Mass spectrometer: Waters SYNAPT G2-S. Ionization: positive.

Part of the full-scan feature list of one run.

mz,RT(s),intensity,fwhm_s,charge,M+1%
180.113,771,5.0e2,136,-,-
337.235,771,4.4e2,144,-,-
152.108,771,2.4e2,51,-,-
165.048,771,2.3e2,33,-,-
139.915,775,7.6e2,45,-,-
719.521,775,4.1e2,88,-,-
402.356,775,3.9e2,48,-,-
192.139,775,3.1e2,41,-,-
231.252,775,2.6e2,33,-,-
400.819,775,2.6e2,51,-,-
779.146,779,6.1e2,16,-,-
108.081,779,5.6e2,160,-,-
151.087,779,4.5e2,249,-,-
445.168,779,3.6e2,61,-,-
168.114,779,2.5e2,28,-,-
354.285,783,9.5e2,200,-,-
151.124,783,5.4e2,81,-,-
190.110,783,4.5e2,40,-,-
221.163,783,3.7e2,92,-,-
172.112,783,3.3e2,44,-,-
352.102,783,3.2e2,44,-,-
272.153,783,2.6e2,49,-,-
331.209,787,9.3e2,36,-,-
271.153,787,8.5e2,20,-,-
370.868,787,6.9e2,28,-,-
274.170,787,6.3e2,133,-,-
780.150,787,5.1e2,16,1,74
303.104,787,5.1e2,21,-,-
191.130,787,3.2e2,28,-,-
259.153,787,3.1e2,76,-,-
705.509,787,2.9e2,20,-,-
181.109,787,2.7e2,44,-,-
102.128,791,3.3e3,17,-,-
232.897,791,2.6e3,20,-,-
165.114,791,1.4e3,32,-,-
148.088,791,1.4e3,79,-,-
248.871,791,1.3e3,60,-,-
112.896,791,9.4e2,72,-,-
410.848,791,9.3e2,17,-,-
384.844,791,8.4e2,36,-,-
110.072,791,8.1e2,155,-,-
463.877,791,8.0e2,28,-,-
250.869,791,8.0e2,17,-,-
123.941,791,7.0e2,17,-,-
751.797,791,6.7e2,20,-,-
216.128,791,6.6e2,25,-,-
354.896,791,6.5e2,17,-,-
313.162,791,6.0e2,40,-,-
761.219,791,6.0e2,20,-,-
264.845,791,5.9e2,25,-,-
245.135,791,4.8e2,33,-,-
700.775,791,4.5e2,21,-,-
479.853,791,4.4e2,41,-,-
454.831,791,4.2e2,28,-,-
630.790,791,4.0e2,61,-,-
216.838,791,3.4e2,21,-,-
194.118,796,3.3e3,20,-,-
462.860,796,3.0e3,12,-,-
144.983,796,2.5e3,129,-,-
310.913,796,2.3e3,12,-,-
105.954,796,2.2e3,145,-,-
216.923,796,1.8e3,32,-,-
368.871,796,1.8e3,17,-,-
666.823,796,1.8e3,12,-,-
213.111,796,1.5e3,240,-,-
326.887,796,1.1e3,17,-,-
452.832,796,1.1e3,17,-,-
274.873,796,1.1e3,17,-,-
190.912,796,1.0e3,17,-,-
504.845,796,1.0e3,17,-,-
656.794,796,1.0e3,17,-,-
572.833,796,1.0e3,20,-,-
478.835,796,9.7e2,12,-,-
710.805,796,8.6e2,12,-,-
787.581,796,7.6e2,17,-,-
260.897,796,7.2e2,17,-,-
107.967,796,6.4e2,52,-,-
588.807,796,6.2e2,12,-,-
546.821,796,6.1e2,25,-,-
396.872,796,5.8e2,28,-,-
252.877,796,5.1e2,20,-,-
386.843,796,5.1e2,17,-,-
379.906,796,5.0e2,25,-,-
531.864,796,4.8e2,25,-,-
789.636,796,3.3e2,36,-,-
121.040,799,1.4e3,17,-,-
189.114,799,7.1e2,40,-,-
247.167,803,9.6e2,40,-,-
108.962,808,3.1e3,16,-,-
122.965,808,2.7e3,16,-,-
109.970,808,2.2e3,28,-,-
130.959,808,1.7e3,16,-,-
133.064,808,1.3e3,20,-,-
132.955,808,1.1e3,21,-,-
154.967,808,6.0e2,21,-,-
195.931,808,3.6e2,21,-,-
184.886,811,2.8e3,16,-,-
241.884,811,2.1e3,16,1,20
156.891,811,1.9e3,16,-,-
197.917,811,1.3e3,16,-,-
213.889,811,1.0e3,51,-,-
105.963,816,8.4e2,33,-,-
115.979,816,4.8e2,28,-,-
125.955,816,3.5e2,16,-,-
110.977,816,3.5e2,23,-,-
207.985,816,1.6e2,28,-,-
230.890,819,1.5e3,28,-,-
149.954,819,7.3e2,41,-,-
112.978,819,4.4e2,39,-,-
166.959,819,3.1e2,39,-,-
246.862,819,2.9e2,47,-,-
270.886,819,1.6e2,32,-,-
111.969,824,1.4e3,39,-,-
139.964,824,4.5e2,36,-,-
145.930,824,4.4e2,47,-,-
280.867,824,4.2e2,20,-,-
192.935,824,3.7e2,23,-,-
221.896,824,2.1e2,23,-,-
297.837,824,2.0e2,28,-,-
142.967,827,2.9e3,51,1,8
196.411,827,6.2e2,20,-,-
102.013,827,5.8e2,44,-,-
127.980,827,4.8e2,47,-,-
160.964,827,4.3e2,44,-,-
100.933,827,4.0e2,28,-,-
155.961,827,3.9e2,36,-,-
293.855,827,3.7e2,44,-,-
291.859,827,3.7e2,28,-,-
131.969,827,3.7e2,28,-,-
311.836,827,3.3e2,43,-,-
258.866,827,3.3e2,20,-,-
308.860,827,3.3e2,39,-,-
278.343,827,3.1e2,23,-,-
369.830,827,3.0e2,28,-,-
186.957,827,2.5e2,55,-,-
171.944,827,2.1e2,47,-,-
114.935,827,2.0e2,39,-,-
373.814,827,1.9e2,63,-,-
114.971,831,3.2e3,44,-,-
131.951,831,1.8e3,55,-,-
262.858,831,1.6e3,44,1,22
124.956,831,1.1e3,47,-,-
135.992,831,1.0e3,39,-,-
258.887,831,7.2e2,44,-,-
110.961,831,6.1e2,35,-,-
172.863,831,5.7e2,32,-,-
173.983,831,5.4e2,28,-,-
185.928,831,4.7e2,78,-,-
217.859,831,4.7e2,47,-,-
185.893,831,3.9e2,47,-,-
128.972,831,3.8e2,47,-,-
234.943,831,3.8e2,51,-,-
210.409,831,3.4e2,28,-,-
157.963,831,3.1e2,28,-,-
453.783,831,3.0e2,43,-,-
408.785,831,2.6e2,31,-,-
169.955,831,2.4e2,16,-,-
193.941,831,2.3e2,23,-,-
189.936,831,2.1e2,31,-,-
269.875,831,2.0e2,24,-,-
117.935,835,3.0e3,55,-,-
172.977,835,1.8e3,47,-,-
275.889,835,1.3e3,39,-,-
411.754,835,1.1e3,40,1,42
188.938,835,1.0e3,63,-,-
219.898,835,8.4e2,39,-,-
276.886,835,7.9e2,23,-,-
303.885,835,6.9e2,32,-,-
136.463,835,5.5e2,24,-,-
182.934,835,4.0e2,36,-,-
445.803,835,3.8e2,24,-,-
156.966,835,3.7e2,39,-,-
165.922,835,3.6e2,44,-,-
261.857,835,3.4e2,24,-,-
176.935,835,2.5e2,31,-,-
425.785,835,2.3e2,31,-,-
489.733,835,2.3e2,52,-,-
205.415,835,1.9e2,24,-,-
324.832,835,1.9e2,31,-,-
192.913,835,1.9e2,49,-,-
218.868,839,8.1e2,39,-,-
238.932,839,4.8e2,20,-,-
258.897,839,4.0e2,32,-,-
414.273,839,3.6e2,39,-,-
193.949,839,3.4e2,75,-,-
233.878,839,3.4e2,55,-,-
336.863,839,3.0e2,36,-,-
309.854,839,2.9e2,20,-,-
220.925,839,2.5e2,35,-,-
312.838,839,2.0e2,32,-,-
212.939,839,2.0e2,32,-,-
140.973,839,1.9e2,36,-,-
234.863,844,1.3e3,39,-,-
210.939,844,5.8e2,28,-,-
240.392,844,4.8e2,28,-,-
190.954,844,4.3e2,35,-,-
226.393,844,4.2e2,28,-,-
263.871,844,3.1e2,35,-,-
173.870,844,3.0e2,60,-,-
183.928,844,2.7e2,32,-,-
